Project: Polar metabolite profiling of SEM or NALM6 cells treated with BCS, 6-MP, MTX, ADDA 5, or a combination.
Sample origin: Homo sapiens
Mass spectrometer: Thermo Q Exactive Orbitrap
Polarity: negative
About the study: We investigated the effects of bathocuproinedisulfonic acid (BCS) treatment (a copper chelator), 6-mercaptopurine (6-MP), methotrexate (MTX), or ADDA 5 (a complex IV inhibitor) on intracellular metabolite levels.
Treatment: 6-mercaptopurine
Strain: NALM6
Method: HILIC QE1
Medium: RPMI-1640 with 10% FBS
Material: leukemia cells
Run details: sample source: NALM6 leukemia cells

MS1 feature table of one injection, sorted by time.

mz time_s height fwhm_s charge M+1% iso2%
465.070 469 7.6e5 3 - - -
431.078 469 7.5e5 3 - - -
276.988 469 7.5e5 3 - - -
349.999 469 7.0e5 3 - - -
321.081 469 6.9e5 12 - - -
167.005 469 6.7e5 19 - - -
373.015 469 6.5e5 3 - - -
321.047 469 6.5e5 3 - - -
148.033 469 6.4e5 21 - - -
419.064 469 6.4e5 9 - - -
193.036 469 6.4e5 18 - - -
269.015 469 6.3e5 4 - - -
438.095 469 6.2e5 3 - - -
306.052 469 5.7e5 4 - - -
262.057 469 5.7e5 8 - - -
505.003 469 5.6e5 11 - - -
138.015 469 5.3e5 11 - - -
377.054 469 5.2e5 7 - - -
308.068 469 5.1e5 4 - - -
199.073 469 5.1e5 14 - - -
333.028 469 5.0e5 12 - - -
259.978 469 4.9e5 11 - - -
409.045 469 4.9e5 4 - - -
229.036 469 4.8e5 3 - - -
454.058 469 4.7e5 3 - - -
318.096 469 4.7e5 13 - - -
330.047 469 4.7e5 8 - - -
244.023 469 4.5e5 5 - - -
136.040 470 8.5e5 18 - - -
166.015 470 8.2e5 29 - - -
172.025 470 7.8e5 34 - - -
168.054 470 5.3e5 14 - - -
129.031 470 4.7e5 19 - - -
102.020 472 5.6e5 19 - - -
168.043 472 4.7e5 14 - - -
105.019 473 5.0e6 11 - - -
151.004 473 4.8e6 13 - - -
257.982 473 4.5e6 22 1 17 -
149.036 473 2.2e6 13 1 9 -
335.063 473 1.6e6 11 - - -
151.051 473 1.4e6 16 - - -
80.965 473 1.4e6 16 - - -
100.041 473 7.7e5 16 - - -
281.471 473 7.2e5 16 2 40 -
409.100 473 6.0e5 24 - - -
153.031 473 6.0e5 26 - - -
698.080 473 5.9e5 10 - - -
292.067 473 5.8e5 10 - - -
320.965 473 5.7e5 17 - - -
436.082 473 5.6e5 11 - - -
114.020 473 4.7e5 23 - - -
540.055 475 1.8e6 9 1 18 3
128.035 475 6.4e6 24 - - -
94.981 475 5.2e6 18 - - -
662.103 475 1.8e6 11 1 31 10
123.009 475 9.2e5 27 - - -
121.041 475 8.8e5 16 - - -
166.999 475 8.7e5 13 - - -
283.265 475 4.7e5 8 - - -
245.031 477 3.3e6 11 1 10 1
349.059 477 1.2e6 10 1 9 -
127.051 478 2.8e6 10 - - -
144.007 478 2.0e6 5 - - -
98.025 478 5.4e5 21 - - -
84.009 478 4.6e5 6 - - -
317.033 480 5.1e5 4 1 6 -
375.038 481 5.7e6 6 - - -
303.466 481 1.6e6 5 2 28 -
255.233 481 9.5e5 17 - - -
301.044 481 6.0e5 9 - - -
231.062 481 5.9e5 4 - - -
364.053 481 5.2e5 8 - - -
247.094 481 5.1e5 5 - - -
271.005 481 4.5e5 5 - - -
233.030 481 4.4e5 4 - - -
260.993 485 8.9e5 4 - - -
607.939 486 4.5e6 16 - - -
257.982 486 4.4e6 4 - - -
385.063 486 2.2e6 8 - - -
303.466 486 2.0e6 4 2 19 -
245.031 486 1.8e6 4 - - -
322.022 486 1.5e6 4 - - -
379.053 486 1.3e6 5 - - -
265.057 486 1.1e6 4 - - -
249.062 486 1.0e6 4 - - -
266.088 486 9.9e5 8 - - -
229.977 486 9.0e5 5 - - -
376.042 486 8.0e5 4 - - -
456.025 486 8.0e5 8 - - -
235.046 486 6.7e5 5 - - -
339.058 486 6.7e5 5 - - -
363.039 486 6.5e5 4 - - -
293.052 486 6.2e5 5 - - -
350.050 486 6.2e5 5 - - -
230.068 486 5.8e5 5 - - -
293.177 486 5.7e5 5 - - -
361.048 486 5.3e5 8 - - -
272.089 486 5.2e5 4 - - -
392.065 486 5.0e5 5 - - -
393.080 486 4.5e5 5 - - -
309.048 486 4.5e5 5 - - -
85.004 488 7.9e5 16 - - -
91.728 489 5.7e5 6 - - -
144.007 491 2.1e6 6 - - -
146.022 491 8.5e5 6 - - -
124.007 496 5.7e6 8 - - -
175.011 496 3.0e6 6 - - -
353.993 496 1.9e6 16 1 28 19
231.062 496 1.4e6 6 - - -
608.942 496 1.1e6 6 - - -
435.079 496 1.0e6 3 1 35 -
366.971 496 9.8e5 6 - - -
335.017 496 8.1e5 4 - - -
229.977 496 7.6e5 5 - - -
348.058 496 7.1e5 8 - - -
302.052 496 6.7e5 4 - - -
397.111 496 6.5e5 3 - - -
376.042 496 6.5e5 4 - - -
342.058 496 6.4e5 4 - - -
372.031 496 4.8e5 5 - - -
173.009 497 7.0e6 19 - - -
99.009 497 6.8e6 16 - - -
213.982 497 6.3e6 16 - - -
154.999 497 4.9e6 21 - - -
71.014 497 3.9e6 6 - - -
85.030 497 2.7e6 6 - - -
157.014 497 2.0e6 13 - - -
88.988 497 1.5e6 8 - - -
96.970 497 1.4e6 6 - - -
119.035 497 1.4e6 6 - - -
73.029 497 1.3e6 6 - - -
161.045 497 1.1e6 8 - - -
210.983 497 1.1e6 6 - - -
138.986 497 9.4e5 8 - - -
72.993 497 6.9e5 6 - - -
121.041 497 6.8e5 11 - - -
110.991 497 6.1e5 10 - - -
257.982 499 4.9e6 6 1 12 6
358.047 499 4.9e6 6 - - -
277.057 499 4.7e6 3 - - -
174.962 499 4.1e6 8 - - -
360.047 499 2.8e6 6 - - -
337.090 499 2.3e6 3 - - -
254.992 499 2.2e6 3 - - -
432.062 499 1.9e6 8 1 7 -
305.052 499 1.8e6 5 - - -
409.100 499 1.6e6 6 - - -
170.010 499 1.3e6 13 - - -
328.051 499 1.2e6 4 - - -
375.003 499 1.2e6 13 - - -
265.057 499 9.7e5 4 - - -
609.936 499 9.1e5 3 - - -
476.051 499 7.8e5 4 - - -
276.988 499 7.1e5 3 - - -
233.030 499 7.1e5 5 - - -
503.080 499 6.6e5 4 1 9 -
125.024 499 6.5e5 6 - - -
330.047 499 6.1e5 5 - - -
319.079 499 5.9e5 5 - - -
507.081 499 5.2e5 4 - - -
304.463 499 5.1e5 5 - - -
113.036 499 5.1e5 8 - - -
329.052 499 4.9e5 5 - - -
363.038 499 4.8e5 6 - - -
83.014 501 3.5e6 11 - - -
131.035 501 3.1e6 6 - - -
75.009 501 2.6e6 16 - - -
260.993 501 1.7e6 4 - - -
333.047 502 6.8e5 5 - - -
165.041 504 5.7e6 6 - - -
261.073 504 5.3e6 4 - - -
175.087 504 5.2e6 5 - - -
175.040 504 4.6e6 5 - - -
257.982 504 4.4e6 5 - - -
175.037 504 3.9e6 6 - - -
255.063 504 3.8e6 6 1 15 -
169.992 504 3.6e6 35 - - -
131.046 504 3.0e6 8 - - -
393.049 504 2.9e6 4 - - -
337.090 504 2.5e6 6 - - -
124.007 504 2.5e6 6 - - -
253.003 504 2.3e6 4 - - -
254.992 504 1.8e6 4 - - -
409.099 504 1.8e6 6 1 24 -
389.014 504 1.7e6 4 1 20 -
190.035 504 1.6e6 8 - - -
88.004 504 1.6e6 24 - - -
391.033 504 1.5e6 5 - - -
234.992 504 1.5e6 5 - - -
146.018 504 1.5e6 8 - - -
169.014 504 1.3e6 8 - - -
197.003 504 1.2e6 26 - - -
265.057 504 1.2e6 5 - - -
393.014 504 1.1e6 4 - - -
155.993 504 1.1e6 10 - - -
255.233 504 1.1e6 6 - - -
461.075 504 1.1e6 6 - - -
392.065 504 9.6e5 4 - - -
534.959 504 9.5e5 6 1 5 -
338.073 504 9.4e5 6 - - -
259.985 504 8.9e5 4 - - -
259.046 504 8.0e5 6 - - -
364.992 504 7.8e5 5 - - -
276.988 504 7.6e5 5 - - -
379.089 504 7.4e5 5 - - -
468.100 504 7.4e5 6 1 4 -
392.053 504 7.1e5 6 - - -
335.063 504 7.1e5 6 - - -
489.070 504 6.9e5 6 - - -
144.002 504 6.0e5 8 - - -
535.028 504 5.9e5 6 - - -
322.079 504 5.5e5 5 - - -
477.071 504 5.3e5 5 - - -
318.047 504 5.2e5 5 - - -
283.265 504 4.9e5 5 - - -
281.052 504 4.8e5 5 - - -
272.089 504 4.5e5 6 - - -
360.026 504 4.5e5 5 - - -
329.053 504 4.5e5 5 - - -
320.063 505 2.0e6 6 1 20 -
111.009 506 6.1e6 16 - - -
305.052 506 6.0e6 6 1 10 -
247.046 506 5.7e6 5 - - -
385.063 506 5.6e6 8 1 18 -
321.047 506 5.3e6 5 1 10 1
209.031 506 5.2e6 8 - - -
106.996 506 4.6e6 6 - - -
96.970 506 4.1e6 6 - - -
123.999 506 3.2e6 14 - - -
219.051 506 3.2e6 5 - - -
331.072 506 2.8e6 5 1 12 -
119.035 506 2.5e6 6 - - -
323.063 506 2.4e6 6 1 19 -
163.025 506 2.2e6 8 - - -
292.068 506 2.1e6 5 1 2 -
353.993 506 2.1e6 6 - - -
406.009 506 2.1e6 11 - - -
344.061 506 2.0e6 4 1 4 -
413.066 506 2.0e6 5 - - -
365.037 506 1.8e6 11 - - -
244.059 506 1.8e6 4 - - -
175.042 506 1.8e6 6 - - -
117.019 506 1.8e6 16 - - -
217.035 506 1.7e6 6 - - -
358.092 506 1.6e6 7 1 4 23
457.057 506 1.4e6 5 - - -
152.060 506 1.4e6 11 - - -
263.041 506 1.3e6 5 - - -
300.040 506 1.2e6 6 - - -
349.042 506 1.1e6 6 - - -
293.052 506 1.1e6 5 - - -
152.989 506 1.1e6 14 - - -
570.998 506 1.1e6 13 - - -
382.966 506 1.1e6 4 - - -
245.031 506 1.1e6 6 - - -
291.073 506 1.0e6 6 1 3 4
337.042 506 1.0e6 8 - - -
335.017 506 9.8e5 6 - - -
363.038 506 9.7e5 5 - - -
426.938 506 9.1e5 6 - - -
366.067 506 9.0e5 25 - - -
389.035 506 8.3e5 5 - - -
231.051 506 8.1e5 5 - - -
275.041 506 7.7e5 5 - - -
261.062 506 7.5e5 5 - - -
334.077 506 7.5e5 5 - - -
231.063 506 7.5e5 6 - - -
235.046 506 7.4e5 5 - - -
317.032 506 7.3e5 5 - - -
293.176 506 7.3e5 5 - - -
391.089 506 6.8e5 8 - - -
327.034 506 6.6e5 5 - - -
319.079 506 6.4e5 5 - - -
259.977 506 6.3e5 5 - - -
229.047 506 6.1e5 4 - - -
251.042 506 6.1e5 5 - - -
332.063 506 6.0e5 5 - - -
405.069 506 6.0e5 5 - - -
237.062 506 5.9e5 5 - - -
335.965 506 5.9e5 6 - - -
262.057 506 5.7e5 5 - - -
390.998 506 5.7e5 5 - - -
227.068 506 5.5e5 5 - - -
390.049 506 5.4e5 5 - - -
303.037 506 5.4e5 5 - - -
344.050 506 5.3e5 5 - - -
374.054 506 5.2e5 5 - - -
242.068 506 5.2e5 5 - - -
288.084 506 5.0e5 5 - - -
248.078 506 4.8e5 5 - - -
291.036 506 4.8e5 5 - - -
330.047 506 4.7e5 5 - - -
429.049 506 4.7e5 5 - - -
347.044 506 4.6e5 5 - - -
133.014 507 8.4e5 10 - - -
244.059 509 2.0e6 4 - - -
229.977 509 2.0e6 3 - - -
339.057 509 1.5e6 5 - - -
148.033 509 1.1e6 10 - - -
390.082 509 8.3e5 10 - - -
212.998 509 6.3e5 6 - - -
383.047 509 4.8e5 5 - - -
550.119 510 9.2e5 12 - - -
73.017 512 3.6e6 5 - - -
144.007 512 2.5e6 5 - - -
76.988 512 2.0e6 5 - - -
396.999 513 1.5e6 11 1 16 4
573.032 513 1.4e6 8 1 24 5
427.055 513 8.5e5 5 - - -
309.019 514 3.1e6 8 1 12 3
74.025 514 2.1e6 19 - - -
104.035 514 1.8e6 16 - - -
141.020 514 6.7e5 8 - - -
262.019 514 4.5e5 8 - - -
255.233 517 1.0e6 3 1 20 -
244.059 517 8.3e5 8 - - -
229.977 517 7.6e5 3 - - -
73.017 522 3.4e6 10 - - -
103.004 522 1.4e6 16 - - -
85.004 522 7.9e5 16 - - -
99.033 522 4.9e5 10 - - -
113.996 522 4.6e5 10 - - -
257.982 525 4.0e6 4 1 13 -
306.986 525 3.7e6 3 - - -
277.057 525 3.3e6 4 - - -
261.073 525 2.1e6 4 1 12 -
320.063 525 1.9e6 4 - - -
305.052 525 1.5e6 6 - - -
396.961 525 1.3e6 3 - - -
331.072 525 1.2e6 4 - - -
229.977 525 1.0e6 3 - - -
248.969 525 9.1e5 5 - - -
255.233 525 8.5e5 6 - - -
245.972 525 7.8e5 4 - - -
300.049 525 7.0e5 5 - - -
294.084 525 6.6e5 6 - - -
225.052 525 6.1e5 5 - - -
293.176 525 5.2e5 3 - - -
364.991 525 5.1e5 5 - - -
433.085 525 5.0e5 5 - - -
141.019 525 4.9e5 6 - - -
614.144 525 4.8e5 5 - - -
489.077 525 4.8e5 5 - - -
154.981 525 4.8e5 11 - - -
290.991 525 4.7e5 5 - - -
80.965 525 4.7e5 5 - - -
197.996 525 4.6e5 8 - - -
139.023 525 4.4e5 13 - - -
153.991 528 6.1e5 6 - - -
138.020 530 6.6e6 5 - - -
123.999 530 5.7e6 6 - - -
257.982 530 5.6e6 3 1 12 14
367.052 530 5.6e6 3 - - -
413.067 530 5.3e6 3 1 15 -
106.996 530 4.9e6 5 - - -
391.033 530 4.5e6 3 1 14 -
277.057 530 4.5e6 3 1 12 -
381.982 530 4.1e6 3 1 18 7
171.007 530 4.0e6 5 - - -
320.063 530 3.1e6 3 1 12 -
89.025 530 3.1e6 5 - - -
375.038 530 3.1e6 3 1 13 -
182.059 530 2.6e6 5 - - -
261.073 530 2.4e6 3 - - -
327.048 530 2.4e6 3 1 13 -
409.044 530 2.3e6 3 1 19 -
117.019 530 2.2e6 6 - - -
248.969 530 2.2e6 3 1 9 12
140.965 530 2.2e6 5 - - -
274.057 530 2.1e6 3 1 13 -
137.041 530 2.0e6 6 - - -
309.019 530 2.0e6 3 - - -
305.052 530 1.9e6 3 - - -
136.040 530 1.9e6 8 - - -
291.084 530 1.9e6 3 1 3 -
160.041 530 1.8e6 8 - - -
323.063 530 1.8e6 3 1 15 -
85.030 530 1.7e6 5 - - -
411.051 530 1.7e6 3 1 13 -
275.041 530 1.7e6 3 - - -
457.057 530 1.6e6 3 1 19 29
302.052 530 1.6e6 3 1 12 -
331.072 530 1.5e6 3 - - -
525.038 530 1.4e6 3 1 20 -
133.034 530 1.3e6 6 - - -
118.051 530 1.3e6 6 - - -
163.025 530 1.3e6 5 - - -
335.017 530 1.3e6 3 1 21 16
249.062 530 1.3e6 3 1 16 -
124.040 530 1.3e6 6 - - -
409.099 530 1.2e6 3 - - -
321.047 530 1.2e6 3 1 15 -
366.067 530 1.2e6 3 - - -
189.052 530 1.2e6 5 - - -
212.057 530 1.2e6 6 - - -
341.045 530 1.2e6 3 1 17 -
558.065 530 1.2e6 3 1 22 -
390.037 530 1.2e6 3 - - -
429.062 530 1.1e6 3 1 23 -
385.063 530 1.1e6 3 - - -
